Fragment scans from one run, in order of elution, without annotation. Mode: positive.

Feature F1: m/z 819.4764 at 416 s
strong (>30%): 184.073 421.232
medium (5-30%): 422.241 185.073 321.090
weak (<5%): 157.135 184.041 191.123 421.175 552.322 317.157 759.064 623.350 419.277 146.979 753.385

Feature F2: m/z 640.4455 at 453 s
strong (>30%): 165.092 184.076
medium (5-30%): 166.096 141.018 205.122 341.120
weak (<5%): 430.394 315.161 179.110 135.118 151.149 179.151 492.754

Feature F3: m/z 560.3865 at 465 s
strong (>30%): 263.237 411.202 335.168
medium (5-30%): 245.226 337.275 123.115 409.196 243.015 412.214 264.245 384.242 413.203 95.081 215.017 384.200 383.206 199.065 383.747 414.202 315.101 217.017 229.044 231.033 385.204 338.280 246.230 301.090 410.211 203.021 236.998 245.026 261.203 121.101 257.035 110.104 235.011

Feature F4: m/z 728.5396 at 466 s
strong (>30%): 377.267
medium (5-30%): 184.075 378.272
weak (<5%): 377.189 401.271 376.325

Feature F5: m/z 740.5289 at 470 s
strong (>30%): 263.237 411.205 245.228 337.273
medium (5-30%): 413.200 264.240 412.207 243.014 383.213 246.234 338.279 262.228 409.199 383.748 355.283 599.505 257.033 384.254 415.206 414.206 299.083 313.092 740.530 335.167 417.189 410.197 165.162
weak (<5%): 163.153 281.248 231.021 343.163 421.191 141.127 738.536 301.078 95.087

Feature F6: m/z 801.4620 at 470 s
strong (>30%): 184.075 411.205
medium (5-30%): 413.203 412.207 409.202 313.094 337.277 335.170 404.202 243.020 408.206 231.018 405.207 334.170 186.947 299.082 315.087 245.034 414.204 185.074 184.952
weak (<5%): 271.042 257.031 86.098 383.217 329.109 410.212 385.213 143.005 209.079 355.281 283.049 259.047 352.191 378.243 217.041

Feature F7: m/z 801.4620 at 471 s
strong (>30%): 184.074 411.205
medium (5-30%): 337.276 413.206 412.211 185.078 409.207
weak (<5%): 186.942 410.202 185.015 335.167 243.017 313.114 362.169 273.063 404.198 303.070 263.218 223.096 300.087 195.068 220.211 409.162 446.197 337.161 355.154 215.026 371.145 329.140 428.203 190.990 283.094

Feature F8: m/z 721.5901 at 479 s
strong (>30%): 184.073
medium (5-30%): 377.265 185.077 365.262 285.160 378.261
weak (<5%): 303.184 577.518 119.079 528.366 184.023 263.243

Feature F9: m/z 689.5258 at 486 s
strong (>30%): 184.072 354.266
medium (5-30%): 239.239 355.273 479.251 359.243 241.023 353.271 360.245 359.748 356.283 240.127 480.256 461.241 313.217 243.020 81.069 313.278 240.240 313.253 151.150
weak (<5%): 413.311 137.145 406.217 239.128 262.150 358.201 109.102 186.081 357.748 476.271 387.217 223.053 357.287 241.121 361.158

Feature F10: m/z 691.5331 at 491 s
strong (>30%): 184.074 691.534
medium (5-30%): 313.273 239.237 241.024 387.214 405.207 461.239 479.260 240.241 314.274 185.076 184.046 389.201 363.284
weak (<5%): 221.233 123.119 315.284 388.224 407.185 406.206 453.301 480.256 166.987 341.286 364.250 367.193 181.101 110.103 186.084 159.032 328.176 195.074 359.250 99.118 125.139

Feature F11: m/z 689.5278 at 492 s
strong (>30%): 184.072 355.271 354.271
medium (5-30%): 239.236 313.271 353.267 356.268 185.073 360.242 314.272 479.264 387.200 413.311
weak (<5%): 359.159 331.289 354.236 109.098 652.565 360.736 525.388 355.216 258.248 413.216 155.179 414.301 241.015 240.236 361.762 315.281 362.263 480.259 651.567 689.534 95.086 378.251

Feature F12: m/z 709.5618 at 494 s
strong (>30%): 353.269 379.286
medium (5-30%): 354.272 380.287 184.075
weak (<5%): 353.198 381.288

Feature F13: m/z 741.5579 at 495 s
strong (>30%): 380.285 381.288 385.262 379.283 413.221 385.764 265.254
medium (5-30%): 386.257 382.292 386.762 599.504 339.288 600.508 415.224 247.245 383.763 414.217 384.265 603.538 384.189 184.071 410.217 439.321 383.292 357.289 340.292 266.267
weak (<5%): 411.227 385.199 254.143 253.141 245.035 186.081 255.130 135.119 283.262

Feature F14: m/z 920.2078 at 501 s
strong (>30%): 385.261 413.220 357.301 386.259 385.761 563.406 563.909 564.407 339.290 265.251
medium (5-30%): 415.217 564.903 386.755 387.254 414.221 283.264 565.410 266.255 383.762 411.220 562.402 379.282 358.306 769.516 419.216 405.781 566.394
weak (<5%): 388.255 384.269 340.294 416.223 247.239 248.242 387.190 386.210 566.899

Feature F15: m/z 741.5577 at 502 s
strong (>30%): 380.286 413.221 381.288 265.251 379.283 415.215 339.290
medium (5-30%): 382.294 599.509 385.257 247.240 414.227 357.299 340.297 386.261 416.220 385.762 266.252 600.505 439.327 135.115 410.222 411.215 383.294
weak (<5%): 358.310 283.265 121.098 703.580 248.249 163.145 386.761 111.116 603.539 165.168 440.319 387.186

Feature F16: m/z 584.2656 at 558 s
strong (>30%): 299.141
medium (5-30%): 286.130 300.143 227.113 271.148
weak (<5%): 287.142 271.108 269.101 213.098 226.109 300.088 270.096 558.024

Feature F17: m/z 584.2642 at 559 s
strong (>30%): 299.139
medium (5-30%): 286.131 300.141 287.133 227.118
weak (<5%): 269.104 271.143 211.085 271.106 284.116 285.135

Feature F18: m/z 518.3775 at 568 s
strong (>30%): 361.193 417.258
medium (5-30%): 305.129 362.198 418.260 473.313 249.066
weak (<5%): 363.192

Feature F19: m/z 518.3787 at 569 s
strong (>30%): 361.194 305.127
medium (5-30%): 417.259 249.067 362.206 418.262 473.319
weak (<5%): 147.123 146.074 271.930

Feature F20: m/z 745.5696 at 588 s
strong (>30%): 385.269 184.072
medium (5-30%): 364.259 279.266 386.279 354.282 133.102 109.100 604.543 266.276 603.528 602.520 607.526 313.269 420.297
weak (<5%): 123.117 165.169 151.149 261.228 385.198 601.506 93.071 135.113 603.568 155.006 600.531 97.102 159.114 131.086 119.086 105.070 91.057 107.082 195.125 111.083 169.101

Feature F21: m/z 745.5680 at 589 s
strong (>30%): 385.272 184.075
medium (5-30%): 364.257 95.084 601.509 386.271 279.267 169.103 600.517 603.541 179.177 143.085 149.131 119.084 159.116 133.100 107.084 121.105 135.115 339.274 162.136 438.307 203.025 313.287 180.109 191.108 605.539 129.072 602.503 330.290 140.085 263.072 203.176 157.105
weak (<5%): 136.122 178.168

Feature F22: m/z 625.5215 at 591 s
strong (>30%): 622.033
medium (5-30%): 623.041 540.009 477.982 415.978 621.964 558.022
weak (<5%): 541.015 416.965 539.894 93.070 478.991 191.989 262.260 290.919 393.981 285.015 395.963 229.017 208.960 107.084 229.918 245.946 263.242

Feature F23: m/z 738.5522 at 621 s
strong (>30%): 738.551
medium (5-30%): 313.273 599.504 184.072 600.508 203.177
weak (<5%): 109.104 171.116 114.061 367.278 601.523 283.284 157.105 217.194

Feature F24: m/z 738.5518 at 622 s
strong (>30%): 738.551
medium (5-30%): 599.501 184.074 313.274
weak (<5%): 119.084 597.485 600.511 361.281 576.513 577.497 164.007 311.276 203.173 314.279 239.238 83.082 156.069 503.453 237.224 695.436 149.045 269.231 134.105 185.081 485.318

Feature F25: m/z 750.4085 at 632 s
strong (>30%): 709.383 710.384 711.380
medium (5-30%): 712.386 385.274 386.282
weak (<5%): 313.187 711.285 184.074 133.094 121.099 713.368 93.069 185.128 219.222 709.253 727.384 300.261

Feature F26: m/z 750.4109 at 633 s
strong (>30%): 709.381 710.383 711.381
medium (5-30%): 712.385
weak (<5%): 385.277 713.388 711.262

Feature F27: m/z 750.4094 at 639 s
strong (>30%): 709.381 711.381 710.386
medium (5-30%): 712.384
weak (<5%): 385.269 713.391

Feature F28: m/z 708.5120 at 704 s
strong (>30%): 551.328 607.394 495.267 663.459 552.332
medium (5-30%): 496.285 608.389 664.463 551.275 609.403 553.331 588.494 439.202 609.365 665.467 589.468 414.216 640.462

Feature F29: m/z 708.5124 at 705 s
strong (>30%): 551.329 495.266 607.393 663.455 552.334
medium (5-30%): 608.393 496.270 664.460 439.200 553.340 497.278
weak (<5%): 609.397 440.210 665.459

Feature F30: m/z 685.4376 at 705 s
strong (>30%): 685.444
weak (<5%): 608.372 298.036

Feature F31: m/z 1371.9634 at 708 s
strong (>30%): 708.512 709.516 663.451
medium (5-30%): 710.527 664.454 708.440 607.397 665.456 709.437 711.518
weak (<5%): 710.466

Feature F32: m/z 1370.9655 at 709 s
strong (>30%): 708.510 709.518
medium (5-30%): 663.460 709.434 664.471 710.517
weak (<5%): 708.412 532.341

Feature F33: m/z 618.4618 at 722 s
strong (>30%): 560.500 561.504
medium (5-30%): 562.512 80.946
weak (<5%): 561.397

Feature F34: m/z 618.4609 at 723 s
strong (>30%): 560.503 561.503
medium (5-30%): 562.502 80.950 560.449 82.944 80.931 142.944 560.301 561.434 370.965 104.988
weak (<5%): 127.036 137.965

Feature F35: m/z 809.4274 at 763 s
strong (>30%): 184.071
medium (5-30%): 146.982 641.517 615.500 216.918 138.902 218.047
weak (<5%): 193.006 303.895

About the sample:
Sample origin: Mus musculus
Mass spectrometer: maXis
Preparation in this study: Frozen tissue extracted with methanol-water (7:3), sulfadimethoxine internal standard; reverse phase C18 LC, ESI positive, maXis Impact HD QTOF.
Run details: health: healthy; treatment: gavage of Glycocholic acid; material: gall bladder; method: C18 reverse phase, ESI positive, maXis Impact HD; background: antibiotic treated (ampicillin, vancomycin, neomycin, metronidazole); extract: methanol-water (7:3)
Data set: Antibiotic Mice All Tissue
Keywords: Antibiotics, Bile Acids, Mice tissue
Repository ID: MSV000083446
